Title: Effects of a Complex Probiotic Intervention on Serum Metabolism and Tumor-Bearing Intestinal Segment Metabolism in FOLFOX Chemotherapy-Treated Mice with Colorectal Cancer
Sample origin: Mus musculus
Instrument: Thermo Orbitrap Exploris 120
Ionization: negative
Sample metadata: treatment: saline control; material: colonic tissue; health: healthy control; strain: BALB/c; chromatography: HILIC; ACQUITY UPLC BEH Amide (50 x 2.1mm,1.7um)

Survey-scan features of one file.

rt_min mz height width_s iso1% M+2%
1.22 171.007 6.7e7 7 6 32
1.22 122.975 1.5e7 7 3 4
1.22 136.028 3.4e6 7 6 -
1.22 129.019 3.4e6 29 - -
1.22 111.008 2.8e6 9 6 -
1.22 369.226 2.7e6 12 25 -
1.25 213.016 5.3e6 13 7 35
1.25 302.065 4.7e6 6 10 33
1.31 166.017 1.7e7 9 - -
1.32 178.017 1.2e7 9 6 5
1.32 152.002 1.1e7 3 - -
1.32 196.028 3.5e6 3 8 11
1.33 237.090 1.4e7 3 - -
1.35 98.024 2.0e7 3 - -
1.35 134.894 7.4e6 3 - -
1.35 92.928 6.7e6 7 - -
1.35 108.901 5.0e6 5 - -
1.35 94.925 4.9e6 7 - -
1.35 110.898 3.6e6 5 - -
1.35 389.208 2.4e6 4 23 32
1.36 306.057 2.5e6 6 11 -
1.37 202.108 5.6e6 3 10 -
1.38 514.282 4.6e6 4 31 4
1.38 253.030 2.6e6 22 10 -
1.39 98.024 2.6e7 3 - -
1.39 236.004 4.1e6 15 7 -
1.40 254.014 1.2e7 19 7 2
1.40 146.965 3.0e6 15 - -
1.40 119.946 2.7e6 12 - -
1.42 103.039 5.0e6 6 5 -
1.42 167.020 3.4e6 5 6 -
1.42 209.031 2.5e6 5 6 -
1.45 196.047 3.4e6 3 6 -
1.45 116.928 2.4e6 20 - -
1.46 245.012 4.6e6 5 11 4
1.46 220.064 3.8e6 4 10 5
1.46 300.038 3.2e6 5 9 4
1.47 157.036 2.8e7 4 4 1
1.47 193.013 2.7e6 5 4 35
1.50 87.008 4.6e6 28 4 -
1.51 283.263 8.9e6 34 - -
1.53 141.016 4.3e6 10 - -
1.56 139.984 4.6e6 5 - -
1.58 178.050 3.2e6 5 11 -
1.59 183.081 2.7e7 5 9 1
1.59 103.035 1.8e7 15 - -
1.60 871.688 2.7e6 8 52 15
1.61 102.038 3.9e6 25 - -
1.61 869.672 2.6e6 7 57 -
1.64 223.081 3.0e6 5 9 -
1.66 103.035 2.1e7 4 - -
1.67 98.024 4.9e7 22 - -
1.68 789.610 3.7e6 7 50 11
1.69 103.035 2.1e7 13 - -
1.69 190.053 2.0e7 4 8 5
1.69 737.534 1.1e7 6 43 37
1.69 764.553 8.5e6 7 55 -
1.70 298.069 1.4e7 11 11 31
1.70 141.016 5.3e6 16 5 -
1.71 761.578 4.0e7 7 46 9
1.71 244.082 5.1e6 11 10 -
1.71 262.092 3.5e6 11 12 -
1.71 201.025 2.5e6 21 13 13
1.72 518.359 6.8e6 5 29 -
1.73 80.965 6.8e6 4 - -
1.73 492.344 5.5e6 5 29 5
1.73 110.975 3.2e6 4 - -
1.74 101.024 1.2e7 11 4 -
1.74 564.365 8.9e6 5 32 -
1.75 490.328 1.3e7 5 28 -
1.75 148.007 7.7e6 5 4 5
1.75 105.037 4.7e6 9 - -
1.75 541.323 3.2e6 5 28 6
1.75 514.305 2.8e6 5 23 30
1.75 476.312 2.8e6 5 26 -
1.77 325.087 2.7e7 14 10 3
1.77 488.312 6.3e6 5 28 -
1.77 725.396 3.5e6 5 41 -
1.78 464.312 9.0e7 5 25 4
1.78 538.349 2.9e7 5 27 5
1.78 927.615 8.3e6 5 48 -
1.78 941.633 5.1e6 4 54 -
1.78 229.155 3.7e6 5 13 -
1.78 486.297 3.0e6 5 26 -
1.79 524.276 3.2e6 5 - -
1.80 462.296 2.6e8 5 26 -
1.80 885.546 5.2e7 3 49 18
1.80 925.601 1.2e7 5 54 -
1.80 654.322 5.5e6 5 27 -
1.80 883.530 4.7e6 3 48 -
1.80 122.975 4.3e6 7 - -
1.80 525.294 3.0e6 5 50 -
1.80 915.618 2.6e6 4 53 16
1.81 899.586 1.9e7 5 48 29
1.81 450.297 1.3e7 5 29 4
1.81 514.282 1.0e7 4 27 -
1.81 181.000 2.4e6 4 - -
1.82 460.281 2.2e7 5 26 -
1.82 857.515 6.4e6 4 52 28
1.82 616.344 3.1e6 5 30 -
1.83 436.281 4.2e8 4 23 4
1.83 614.329 2.5e7 3 31 -
1.83 834.525 6.3e6 4 - -
1.83 628.307 6.1e6 5 31 8
1.83 612.314 4.8e6 3 35 -
1.83 810.525 4.7e6 4 54 -
1.83 499.277 4.2e6 5 41 -
1.83 897.570 3.6e6 4 47 -
1.83 448.281 3.6e6 5 25 -
1.83 838.556 3.3e6 4 56 13
1.83 836.537 2.5e6 6 47 -
1.84 588.313 1.2e8 3 29 6
1.84 873.570 3.7e7 3 47 12
1.84 193.001 4.0e6 16 5 -
1.84 699.381 3.1e6 5 39 -
1.85 214.021 1.4e7 5 5 -
1.85 108.020 4.7e6 5 - -
1.85 196.001 4.5e6 9 5 -
1.85 861.546 2.8e6 3 38 -
1.86 151.025 3.2e8 5 5 -
1.86 210.016 7.6e7 10 5 1
1.86 422.266 1.7e7 3 21 -
1.86 177.990 1.6e7 11 5 1
1.86 89.024 1.3e7 3 - -
1.86 788.541 1.3e7 3 49 14
1.86 434.266 7.1e6 4 24 -
1.86 574.298 5.0e6 3 33 -
1.86 432.222 4.5e6 3 22 -
1.86 152.023 4.5e6 5 7 -
1.86 835.529 4.3e6 6 - -
1.86 152.995 4.1e6 10 - -
1.86 105.037 3.7e6 5 - -
1.86 258.054 3.7e6 5 9 5
1.86 362.049 3.1e6 5 9 -
1.86 586.298 2.6e6 3 25 -
1.86 303.058 2.6e6 3 - -
1.87 582.375 4.8e6 3 33 -
1.87 369.226 4.4e6 5 21 -
1.87 560.283 3.0e6 3 - -
1.89 704.361 1.0e7 4 36 9
1.89 408.250 9.6e6 3 22 -
1.89 419.105 3.7e6 3 19 -
1.90 330.068 6.1e6 3 12 -
1.90 730.377 2.8e6 3 37 -
1.90 972.441 2.6e6 3 49 14
1.91 89.024 9.3e8 3 4 1
1.91 267.072 1.5e8 5 11 1
1.91 535.152 3.4e7 4 24 4
1.91 357.103 9.5e6 3 19 -
1.91 803.232 8.1e6 3 37 9
1.91 554.344 4.1e6 4 30 -
1.91 625.183 3.8e6 3 34 -
1.91 598.147 3.5e6 3 29 -
1.91 748.387 2.5e6 3 41 8
1.92 187.041 1.0e8 6 7 1
1.92 186.045 2.5e7 6 3 27
1.92 92.034 1.1e7 3 - -
1.92 480.307 1.0e7 4 26 5
1.92 584.354 5.8e6 3 28 6
1.92 201.037 3.8e6 6 7 -
1.92 1042.518 3.4e6 3 52 25
1.92 179.055 2.7e6 5 8 -
1.93 89.024 1.0e9 5 3 1
1.93 596.390 4.6e7 3 32 9
1.93 566.380 3.7e7 3 29 8
1.93 774.439 9.0e6 3 48 17
1.93 569.355 3.5e6 3 - -
1.93 864.471 2.4e6 3 62 -
1.93 478.292 2.4e6 4 27 -
1.94 283.067 4.6e6 4 15 -
1.94 594.375 2.9e6 3 27 -
1.94 492.344 2.6e6 3 23 -
1.95 570.375 3.2e7 3 30 6
1.95 748.424 4.1e6 3 50 15
1.95 564.364 3.0e6 3 29 -
1.96 540.364 4.9e7 3 28 5
1.96 466.329 2.7e7 3 25 5
1.96 452.276 4.7e6 3 24 -
1.96 732.392 3.7e6 4 46 -
1.96 945.664 3.5e6 3 61 -
1.96 543.339 3.0e6 3 29 7
1.96 616.345 2.9e6 3 29 -
1.97 464.312 1.0e8 4 26 -
1.97 538.349 7.7e6 3 31 -
1.97 568.360 2.8e6 3 38 -
1.97 929.632 2.6e6 3 50 -
1.98 526.349 5.4e6 3 29 -
1.98 452.312 4.1e6 3 23 -
2.00 903.617 3.1e6 3 50 -
2.01 438.297 1.1e8 3 24 4
2.01 512.333 9.4e6 3 27 5
2.01 877.602 4.7e6 3 50 13
2.01 706.377 3.8e6 3 35 9
2.02 90.028 7.1e6 3 - -
2.02 155.009 4.0e6 3 5 -
2.03 424.281 5.2e6 3 21 -
2.03 141.016 3.7e6 6 5 -
2.05 103.040 6.2e6 3 5 -
2.05 410.266 4.8e6 3 20 -
2.06 189.040 9.3e6 3 8 -
2.07 296.072 3.7e6 4 8 -
2.10 132.012 3.3e6 7 4 5
2.14 146.965 4.7e6 26 - -
2.17 221.092 2.7e6 4 12 -
2.19 243.061 4.0e6 4 9 -
2.19 242.077 3.2e6 5 9 -
2.21 141.016 2.4e6 3 - -
2.30 341.082 3.8e6 7 12 2
2.31 568.266 4.5e6 3 29 -
2.32 283.077 1.1e7 6 8 2
2.32 130.050 1.0e7 3 6 1
2.32 141.016 4.9e6 7 - -
2.34 89.024 1.4e7 3 - -
2.36 285.093 2.7e6 4 8 -
2.40 524.297 9.4e6 3 27 5
2.41 141.016 5.5e6 5 - -
2.45 599.318 1.0e7 3 30 6
2.46 101.024 4.8e6 28 5 -
2.46 98.024 3.8e6 7 - -
2.47 164.071 4.0e7 5 10 -
2.47 585.338 4.2e6 3 29 -
2.48 583.323 1.6e7 3 31 -
2.48 282.083 1.6e7 4 9 1
2.48 628.169 3.0e6 3 21 -
2.48 345.078 2.4e6 4 11 -
2.49 255.232 9.9e6 56 - -
2.49 436.086 3.1e6 3 14 -
2.49 160.061 2.6e6 4 6 18
2.50 160.040 9.9e6 5 9 -
2.50 204.029 5.1e6 5 12 -
2.50 217.118 4.2e6 5 10 -
2.51 130.087 7.9e7 3 6 -
2.51 152.995 3.2e7 4 3 -
2.51 210.016 2.9e7 7 6 1
2.51 557.307 1.9e7 3 28 6
2.51 133.106 1.9e7 3 7 -
2.51 254.014 8.9e6 33 7 2
2.51 203.082 8.4e6 3 13 -
2.51 187.108 3.9e6 3 9 -
2.51 336.061 2.6e6 4 10 -
2.51 103.040 2.4e6 4 - -
2.52 159.056 4.8e6 6 - -
2.52 372.105 2.4e6 3 12 -
2.53 218.102 3.1e7 3 10 1
2.53 281.098 1.2e7 3 9 2
2.55 131.034 3.0e6 5 6 -
2.57 176.092 3.8e6 3 8 -
2.58 89.024 1.5e7 3 - -
2.59 87.020 2.5e6 6 - -
2.60 222.134 3.7e7 4 9 1
2.60 179.055 2.4e6 5 6 -
2.61 293.207 7.2e6 3 14 2
2.61 364.280 4.7e6 3 18 -
2.61 131.090 4.2e6 4 - -
2.61 310.149 3.3e6 3 14 -
2.62 182.031 9.3e6 5 5 1
2.62 281.247 8.1e6 101 - -
2.63 279.232 4.9e6 117 - -
2.68 141.016 6.6e6 12 - -
2.69 181.071 2.8e6 5 6 -
2.70 325.088 3.3e6 7 12 2
2.71 148.043 2.0e7 3 5 4
2.71 254.014 6.7e6 6 7 2
2.71 360.070 4.3e6 3 12 -
2.72 242.051 4.5e6 5 7 2
2.74 201.025 8.0e6 11 13 2
2.74 217.002 6.1e6 10 7 -
2.74 146.965 4.7e6 5 - -
2.77 124.006 2.9e7 4 - -
2.77 271.003 5.3e6 2 - -
2.77 286.977 2.5e6 2 - -
2.80 124.007 1.7e8 3 2 4
2.80 249.021 3.8e7 3 4 9
2.80 185.021 2.9e7 3 5 1
2.80 499.049 1.8e7 5 12 18
2.80 624.063 9.8e6 5 16 23
2.80 874.092 9.3e6 4 42 31
2.80 749.078 8.1e6 5 24 33
2.80 999.106 5.4e6 3 54 42
2.80 1124.120 3.3e6 3 71 54
2.80 936.599 2.8e6 3 58 -
2.80 811.585 2.5e6 3 70 29
2.80 1061.613 2.3e6 3 97 50
2.82 146.045 3.9e6 3 5 -
2.85 303.232 6.3e6 107 22 2
2.86 128.035 3.0e7 3 6 -
2.86 134.049 2.4e6 3 - -
2.87 116.071 3.2e7 3 5 -
2.87 89.024 9.3e6 11 - -
2.88 271.003 5.7e6 6 5 10
2.90 208.984 3.6e6 5 2 4
2.91 180.066 1.6e7 3 10 -
2.91 429.134 7.4e6 3 16 4
2.91 302.072 2.3e6 7 9 -
2.92 146.965 5.0e6 5 - -
2.93 254.014 4.8e6 8 6 2
2.93 217.002 4.4e6 10 - -
2.95 287.051 1.5e7 3 11 3
2.96 114.056 3.2e7 3 5 -
3.00 212.032 3.3e6 3 8 10
3.02 450.920 6.0e7 3 11 29
3.02 352.943 5.9e7 3 9 21
3.02 548.896 3.1e7 3 13 35
3.02 646.873 1.5e7 3 16 39
3.02 744.850 6.1e6 3 21 49
3.02 686.808 5.8e6 4 30 52
3.02 506.886 5.2e6 5 11 40
3.02 784.785 5.0e6 4 40 63
3.02 142.975 3.0e6 5 - -
3.02 882.762 2.9e6 3 48 95
3.02 842.827 2.7e6 3 25 58
3.02 588.832 2.5e6 9 15 43
3.03 156.990 3.3e8 5 4 7
3.03 254.967 2.0e7 4 7 14
3.03 408.910 6.9e6 5 10 27
3.03 310.933 3.5e6 5 8 22
3.08 392.879 3.1e6 9 9 27
3.10 294.902 2.8e6 11 6 22
3.19 228.027 4.2e6 4 6 1
3.20 196.001 3.3e6 4 4 -
3.24 193.985 1.2e7 3 4 -
3.25 172.025 3.1e6 3 7 -
3.27 108.012 1.3e7 3 - -
3.27 88.040 1.0e7 2 - -
3.27 192.989 3.6e6 2 - -
3.27 145.061 2.7e6 3 5 -
3.28 187.097 5.8e6 2 - -
3.28 146.965 5.1e6 3 - -
3.28 190.015 2.9e6 3 - -
3.31 245.042 4.3e7 3 7 2
3.31 170.043 1.4e7 3 5 -
3.31 345.014 9.2e6 7 9 -
3.31 427.017 7.4e6 6 12 2
3.31 574.991 6.8e6 9 13 4
3.31 656.994 5.7e6 5 19 -
3.31 492.989 5.5e6 11 14 4
3.31 509.020 5.1e6 5 12 -
3.31 416.051 4.9e6 3 13 -
3.31 334.048 4.7e6 3 10 -
3.31 410.986 4.1e6 14 10 -
3.31 263.011 3.3e6 7 7 -
3.31 738.997 3.3e6 4 16 -
3.31 498.054 3.1e6 3 - -
3.33 141.016 3.9e8 5 4 1
3.33 305.022 8.5e7 4 9 2
3.33 387.024 8.5e7 3 12 2
3.33 223.019 5.3e7 5 7 1
3.33 469.027 4.0e7 3 14 3
3.33 212.064 3.6e7 3 6 -
3.33 551.030 1.6e7 3 18 3
3.33 376.070 1.0e7 3 10 -
3.33 283.112 8.8e6 2 - -
3.33 458.072 8.6e6 3 13 -
3.33 633.033 7.7e6 3 19 -
3.33 294.067 7.5e6 3 9 -
3.33 540.075 5.8e6 3 15 -
3.33 241.091 3.9e6 3 - -
3.33 622.078 3.5e6 3 19 -
3.33 143.991 3.1e6 4 - -
3.33 127.001 2.8e6 5 - -
3.33 715.036 2.7e6 3 25 -
3.34 213.016 5.8e7 3 6 2
3.34 88.040 4.8e7 5 3 -
3.34 130.062 2.0e7 3 5 -
3.34 200.053 8.7e6 3 6 -
3.34 263.096 6.2e6 3 11 -
3.34 271.101 4.5e6 3 - -
3.34 215.039 4.2e6 3 - -
3.35 118.050 4.8e7 3 4 -
3.35 286.032 1.1e7 3 8 -
3.35 231.027 1.0e7 3 5 3
3.35 180.990 9.5e6 4 5 -
3.35 331.042 9.3e6 3 10 3
3.35 203.028 5.8e6 3 - -
3.35 195.050 3.6e6 3 - -
3.35 74.024 3.0e6 3 - -
3.36 146.965 7.3e6 6 - -
3.36 181.009 3.0e6 10 - -
3.36 199.000 2.4e6 3 - -
3.36 254.006 2.3e6 4 8 -
3.37 99.006 4.7e6 15 - -
3.42 165.019 1.5e7 3 9 -
3.46 74.024 6.2e6 4 2 -
3.49 145.014 5.9e6 3 5 -
3.49 150.031 2.7e6 3 - -
3.50 146.965 8.1e6 5 - -
3.52 308.098 4.0e6 3 12 2
3.54 145.061 2.0e7 2 5 -
3.54 227.064 4.1e6 4 7 -
3.55 230.039 6.7e6 5 5 1
3.55 313.112 2.9e6 3 11 -
3.56 104.035 1.6e7 2 - -
3.56 71.014 4.3e6 3 - -
3.56 272.085 2.7e6 3 9 -
3.57 189.012 3.9e6 6 3 -
3.58 146.965 5.3e6 5 - -
3.63 146.965 5.3e6 3 - -
3.64 121.044 1.7e7 3 4 1
3.65 242.051 6.4e6 3 - -
3.66 239.076 4.6e7 3 9 2
